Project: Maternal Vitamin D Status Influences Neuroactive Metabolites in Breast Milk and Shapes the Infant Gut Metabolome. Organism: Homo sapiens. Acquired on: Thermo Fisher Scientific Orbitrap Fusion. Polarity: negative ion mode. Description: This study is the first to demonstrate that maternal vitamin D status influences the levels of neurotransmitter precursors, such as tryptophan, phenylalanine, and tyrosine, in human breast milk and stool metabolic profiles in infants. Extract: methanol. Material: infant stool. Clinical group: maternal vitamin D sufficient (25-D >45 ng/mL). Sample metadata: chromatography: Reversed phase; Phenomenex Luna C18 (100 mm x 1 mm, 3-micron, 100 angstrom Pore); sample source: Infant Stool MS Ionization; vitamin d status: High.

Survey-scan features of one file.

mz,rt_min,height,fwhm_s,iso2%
131.071,7.95,3.5e4,3,-
121.029,7.96,4.8e4,12,-
190.928,7.97,1.2e5,39,-
144.067,7.98,6.0e4,2,-
131.071,7.98,4.0e4,6,-
114.934,7.98,2.5e4,15,-
112.986,7.99,3.7e4,4,-
158.082,7.99,1.3e5,3,-
207.931,8.00,1.1e5,10,-
144.067,8.00,5.8e4,6,-
129.056,8.01,9.5e4,6,-
115.040,8.01,2.5e4,12,-
121.029,8.02,4.1e4,5,-
202.071,8.04,2.1e4,6,-
146.939,8.05,7.3e4,24,-
145.051,8.07,4.7e4,4,-
147.066,8.07,4.2e4,6,-
112.986,8.07,4.1e4,4,-
131.071,8.11,4.1e4,4,-
117.019,8.12,7.3e4,6,-
145.931,8.13,1.0e5,6,-
114.934,8.13,2.2e4,9,-
103.040,8.13,2.2e4,19,-
131.071,8.14,4.1e4,4,-
301.104,8.14,2.6e4,28,-
117.056,8.14,2.1e4,52,-
147.066,8.15,8.8e4,3,-
121.029,8.15,4.6e4,15,-
112.986,8.15,4.1e4,7,-
115.040,8.16,2.5e4,15,-
172.098,8.16,2.1e4,218,-
144.067,8.17,5.9e4,12,-
158.082,8.18,1.2e5,4,-
117.019,8.21,6.4e4,2,-
145.051,8.23,4.1e4,4,-
117.019,8.26,7.8e4,14,-
158.082,8.27,1.3e5,3,-
131.071,8.28,4.1e4,9,-
202.085,8.28,2.0e4,9,-
129.056,8.29,8.6e4,2,-
112.986,8.30,3.8e4,7,-
202.071,8.31,2.1e4,3,-
117.929,8.33,4.9e4,8,-
471.927,8.34,2.9e4,24,-
144.067,8.36,5.8e4,5,-
202.084,8.36,2.0e4,8,-
145.051,8.36,4.0e4,4,-
393.127,8.36,2.7e4,28,-
129.056,8.41,9.1e4,3,-
131.071,8.41,3.9e4,8,-
202.072,8.41,2.0e4,3,-
144.067,8.42,6.2e4,16,-
131.035,8.42,4.8e4,5,-
121.029,8.42,4.5e4,8,-
115.040,8.43,2.5e4,24,-
234.070,8.44,5.5e4,33,-
158.082,8.45,1.3e5,3,-
145.051,8.45,3.8e4,7,-
202.085,8.46,2.2e4,9,-
215.056,8.49,2.0e4,20,-
117.929,8.50,4.5e4,9,-
131.035,8.53,6.2e4,5,-
103.040,8.53,2.3e4,24,-
147.066,8.55,9.6e4,5,-
129.056,8.55,8.8e4,4,-
354.999,8.55,6.3e4,41,-
593.146,8.55,4.5e4,19,-
180.067,8.55,3.4e4,26,-
312.002,8.55,3.2e4,40,-
131.071,8.56,3.8e4,9,-
164.072,8.58,8.3e4,10,-
121.029,8.61,4.7e4,12,-
131.035,8.61,7.5e4,3,-
147.066,8.62,7.2e4,9,-
428.067,8.62,6.2e4,29,-
117.929,8.62,4.3e4,7,-
429.075,8.63,7.3e4,26,-
146.939,8.64,3.8e4,4,-
203.056,8.66,8.2e4,29,-
144.067,8.66,5.6e4,2,-
112.986,8.68,3.5e4,9,-
474.073,8.69,1.0e5,29,-
131.035,8.69,8.9e4,12,-
265.004,8.69,2.1e4,38,-
145.051,8.71,3.4e4,5,-
164.072,8.72,7.9e4,10,-
131.071,8.72,3.9e4,4,-
129.056,8.73,9.0e4,4,-
430.079,8.73,2.0e4,26,-
145.051,8.74,3.5e4,8,-
144.067,8.75,6.0e4,6,-
202.084,8.75,2.0e4,10,-
146.939,8.76,3.9e4,7,-
158.082,8.78,1.3e5,12,-
121.029,8.78,4.4e4,7,-
117.056,8.78,2.2e4,14,-
129.056,8.79,9.4e4,5,-
117.019,8.79,6.7e4,15,-
131.071,8.79,4.0e4,7,-
117.929,8.79,4.0e4,6,-
103.040,8.79,2.3e4,15,-
112.986,8.82,3.5e4,5,-
158.082,8.86,1.3e5,4,-
144.067,8.86,5.7e4,5,-
117.929,8.87,3.8e4,6,-
112.986,8.88,3.7e4,4,-
145.051,8.88,3.4e4,4,-
103.040,8.89,2.3e4,5,-
129.056,8.90,9.1e4,2,-
131.071,8.90,3.8e4,5,-
144.067,8.91,5.5e4,2,-
145.931,8.92,8.5e4,14,-
121.029,8.92,4.2e4,12,-
146.939,8.93,5.3e4,10,-
202.084,8.93,2.0e4,9,-
144.067,8.94,5.5e4,7,-
112.986,8.96,3.5e4,5,-
145.931,8.97,8.7e4,2,-
117.929,8.97,3.7e4,3,-
146.939,8.98,6.2e4,3,-
211.072,8.99,2.1e4,30,-
131.071,9.02,3.6e4,3,-
121.029,9.02,4.8e4,3,-
112.986,9.02,3.9e4,6,-
117.929,9.02,3.7e4,4,-
145.931,9.04,9.0e4,4,-
245.114,9.05,2.5e4,5,-
115.040,9.05,2.5e4,13,-
129.056,9.05,9.1e4,11,-
145.051,9.05,4.1e4,9,-
131.071,9.07,3.7e4,2,-
117.056,9.08,2.0e4,15,-
145.931,9.09,8.3e4,4,-
144.067,9.09,5.9e4,9,-
117.929,9.10,3.7e4,4,-
202.084,9.10,2.0e4,4,-
158.082,9.12,1.3e5,5,-
145.051,9.12,3.7e4,4,-
146.939,9.13,7.0e4,9,-
117.019,9.13,6.2e4,5,-
158.082,9.15,1.2e5,3,-
145.051,9.15,3.8e4,2,-
112.986,9.15,3.7e4,4,-
129.056,9.16,8.7e4,6,-
131.071,9.16,3.7e4,5,-
115.040,9.16,2.6e4,2,-
117.929,9.18,3.6e4,2,-
145.051,9.18,3.5e4,5,-
115.040,9.18,2.4e4,6,-
158.082,9.19,1.3e5,3,-
144.067,9.19,5.5e4,8,-
112.986,9.19,3.9e4,8,-
131.071,9.19,3.8e4,2,-
121.029,9.21,4.6e4,5,-
145.931,9.22,9.0e4,2,-
207.931,9.23,1.0e5,32,-
146.939,9.23,7.0e4,11,-
251.079,9.24,3.8e4,27,-
129.056,9.25,9.6e4,8,-
121.029,9.28,4.0e4,4,-
131.071,9.30,3.6e4,4,-
131.035,9.30,2.1e4,17,-
115.040,9.32,2.3e4,3,-
145.051,9.33,3.4e4,4,-
207.931,9.34,1.0e5,19,-
336.858,9.34,2.1e4,72,-
117.019,9.35,5.9e4,2,-
145.931,9.37,9.4e4,18,-
146.939,9.37,7.1e4,29,4
131.071,9.38,4.1e4,4,-
158.082,9.39,1.2e5,4,-
121.029,9.39,4.5e4,11,-
117.929,9.39,3.5e4,6,-
112.986,9.40,3.7e4,5,-
145.051,9.40,3.5e4,2,-
272.162,9.43,3.8e4,27,-
117.019,9.47,6.3e4,9,-
145.051,9.47,3.9e4,3,-
158.082,9.48,1.3e5,4,-
131.071,9.51,3.3e4,3,-
158.082,9.51,1.3e5,4,-
145.051,9.53,4.1e4,4,-
344.031,9.53,2.1e4,27,-
131.071,9.54,3.7e4,7,-
117.929,9.54,3.6e4,3,-
115.040,9.56,2.7e4,8,-
158.082,9.56,1.2e5,3,-
121.029,9.56,4.1e4,4,-
129.056,9.57,9.5e4,10,-
145.931,9.57,9.0e4,2,-
158.082,9.60,1.3e5,4,-
207.931,9.60,1.0e5,16,-
129.056,9.60,9.4e4,5,-
117.019,9.60,6.4e4,8,-
145.051,9.61,4.0e4,6,-
112.986,9.61,3.8e4,9,-
103.040,9.61,2.1e4,16,-
246.118,9.64,4.6e4,28,-
121.029,9.64,4.4e4,13,-
112.986,9.67,3.8e4,3,-
